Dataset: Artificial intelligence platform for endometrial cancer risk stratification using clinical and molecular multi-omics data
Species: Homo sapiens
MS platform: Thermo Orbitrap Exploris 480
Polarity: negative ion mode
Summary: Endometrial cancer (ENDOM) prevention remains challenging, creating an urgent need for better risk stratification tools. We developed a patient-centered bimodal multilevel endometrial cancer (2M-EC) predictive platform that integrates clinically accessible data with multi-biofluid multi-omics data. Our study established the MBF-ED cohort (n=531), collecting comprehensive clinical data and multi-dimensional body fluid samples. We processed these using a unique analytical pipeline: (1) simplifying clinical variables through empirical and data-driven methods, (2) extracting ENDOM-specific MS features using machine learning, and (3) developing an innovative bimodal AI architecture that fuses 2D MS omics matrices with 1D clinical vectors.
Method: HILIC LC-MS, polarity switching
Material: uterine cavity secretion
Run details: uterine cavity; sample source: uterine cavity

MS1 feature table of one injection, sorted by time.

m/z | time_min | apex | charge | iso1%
236.105 | 9.59 | 5.8e5 | - | -
74.025 | 9.62 | 9.7e5 | - | -
116.929 | 9.64 | 3.3e6 | - | -
309.171 | 9.64 | 1.7e6 | - | -
94.981 | 9.64 | 4.3e5 | - | -
166.984 | 9.65 | 2.4e6 | - | -
96.970 | 9.65 | 1.3e6 | - | -
103.040 | 9.71 | 2.9e6 | - | -
75.009 | 9.71 | 1.6e6 | - | -
74.025 | 9.71 | 1.0e6 | - | -
119.017 | 9.71 | 4.9e5 | - | -
141.017 | 9.72 | 3.2e6 | - | -
96.970 | 9.72 | 1.2e6 | - | -
80.917 | 9.72 | 8.8e5 | - | -
96.970 | 9.76 | 1.2e6 | - | -
293.176 | 9.76 | 6.6e5 | - | -
119.017 | 9.80 | 4.3e5 | - | -
244.961 | 9.82 | 3.8e5 | - | -
78.919 | 9.83 | 9.7e5 | - | -
117.929 | 9.83 | 4.3e5 | - | -
103.040 | 9.84 | 2.7e6 | - | -
80.917 | 9.84 | 1.1e6 | - | -
195.906 | 9.85 | 1.2e6 | 1 | 9
73.030 | 9.85 | 6.0e5 | - | -
192.911 | 9.86 | 4.1e5 | - | -
236.953 | 9.87 | 8.2e5 | - | -
119.017 | 9.87 | 5.2e5 | - | -
272.883 | 9.89 | 1.2e6 | - | -
124.040 | 9.89 | 4.0e5 | - | -
196.903 | 9.89 | 3.9e5 | - | -
116.929 | 9.93 | 4.2e6 | - | -
674.183 | 9.93 | 7.6e5 | - | -
94.981 | 9.93 | 5.0e5 | - | -
221.031 | 9.93 | 3.8e5 | - | -
124.007 | 9.94 | 5.3e5 | - | -
173.958 | 9.94 | 5.3e5 | - | -
154.947 | 9.95 | 2.1e6 | - | -
369.276 | 9.95 | 4.4e5 | - | -
172.958 | 9.98 | 4.7e6 | - | -
196.994 | 9.99 | 1.9e6 | - | -
80.917 | 9.99 | 1.0e6 | - | -
632.173 | 9.99 | 9.3e5 | 1 | 48
178.984 | 9.99 | 4.9e5 | - | -
174.955 | 9.99 | 3.7e5 | - | -
675.186 | 9.99 | 3.7e5 | - | -
232.925 | 10.00 | 1.2e6 | - | -
75.009 | 10.00 | 1.1e6 | - | -
78.959 | 10.02 | 4.2e5 | - | -
141.017 | 10.03 | 3.2e6 | - | -
75.009 | 10.06 | 8.7e5 | - | -
80.917 | 10.10 | 9.6e5 | - | -
75.009 | 10.22 | 7.6e5 | 1 | 4
80.917 | 10.28 | 6.1e5 | - | -
80.917 | 10.35 | 5.4e5 | - | -
75.009 | 10.36 | 7.4e5 | - | -
125.929 | 10.38 | 3.7e5 | - | -
94.981 | 10.52 | 9.3e5 | - | -
75.009 | 10.62 | 6.1e5 | - | -
75.009 | 10.66 | 5.6e5 | - | -
134.895 | 10.72 | 4.4e5 | - | -
80.917 | 10.80 | 8.9e5 | - | -
262.955 | 10.82 | 5.2e5 | - | -
76.970 | 10.83 | 5.0e6 | - | -
246.981 | 10.83 | 7.2e5 | - | -
220.945 | 10.85 | 6.1e5 | - | -
204.971 | 10.86 | 8.9e5 | - | -
80.917 | 10.87 | 9.9e5 | - | -
80.917 | 10.94 | 1.2e6 | - | -
285.990 | 10.94 | 9.4e5 | 1 | 10
162.960 | 10.94 | 4.9e5 | - | -
286.917 | 10.94 | 4.8e5 | - | -
115.921 | 10.95 | 1.5e6 | - | -
125.929 | 10.95 | 1.2e6 | - | -
100.934 | 10.97 | 2.5e6 | - | -
124.007 | 10.97 | 3.8e5 | - | -
80.917 | 11.02 | 1.2e6 | - | -
115.921 | 11.03 | 1.5e6 | - | -
87.009 | 11.03 | 6.3e5 | - | -
80.917 | 11.08 | 1.2e6 | - | -
125.929 | 11.10 | 1.2e6 | - | -
73.030 | 11.10 | 9.2e5 | - | -
115.921 | 11.11 | 1.6e6 | - | -
101.061 | 11.12 | 7.8e5 | - | -
115.921 | 11.19 | 1.6e6 | - | -
73.030 | 11.20 | 9.7e5 | - | -
125.929 | 11.21 | 1.4e6 | - | -
101.061 | 11.22 | 8.1e5 | - | -
80.917 | 11.23 | 1.4e6 | - | -
73.030 | 11.24 | 9.9e5 | - | -
80.917 | 11.35 | 1.3e6 | - | -
111.020 | 11.35 | 5.2e5 | - | -
80.917 | 11.40 | 1.4e6 | - | -
98.025 | 11.40 | 9.5e5 | - | -
126.905 | 11.40 | 7.7e5 | - | -
100.934 | 11.41 | 3.2e6 | - | -
125.929 | 11.41 | 1.4e6 | - | -
118.927 | 11.41 | 6.5e5 | - | -
75.009 | 11.45 | 1.2e6 | - | -
125.929 | 11.47 | 1.5e6 | - | -
80.917 | 11.53 | 1.3e6 | - | -
100.934 | 11.55 | 3.3e6 | - | -
115.921 | 11.55 | 2.1e6 | - | -
125.929 | 11.55 | 1.8e6 | - | -
87.009 | 11.55 | 8.4e5 | - | -
101.061 | 11.63 | 8.1e5 | - | -
118.927 | 11.63 | 6.2e5 | - | -
78.919 | 11.66 | 1.4e6 | - | -
116.931 | 11.66 | 3.7e5 | - | -
100.934 | 11.69 | 3.4e6 | - | -
79.957 | 11.72 | 6.4e5 | - | -
75.009 | 11.74 | 1.4e6 | - | -
126.905 | 11.74 | 7.9e5 | - | -
121.030 | 11.74 | 7.4e5 | - | -
115.921 | 11.76 | 2.2e6 | - | -
125.929 | 11.76 | 1.8e6 | - | -
80.917 | 11.76 | 1.5e6 | - | -
72.009 | 11.76 | 6.0e5 | - | -
100.934 | 11.81 | 3.7e6 | - | -
80.917 | 11.81 | 1.5e6 | - | -
121.030 | 11.82 | 7.6e5 | - | -
72.009 | 11.82 | 6.9e5 | - | -
112.015 | 11.83 | 6.7e5 | - | -
121.030 | 11.88 | 8.0e5 | - | -
101.061 | 11.91 | 8.2e5 | - | -
80.917 | 11.93 | 1.5e6 | - | -
118.927 | 11.96 | 5.6e5 | - | -
75.009 | 11.97 | 1.3e6 | - | -
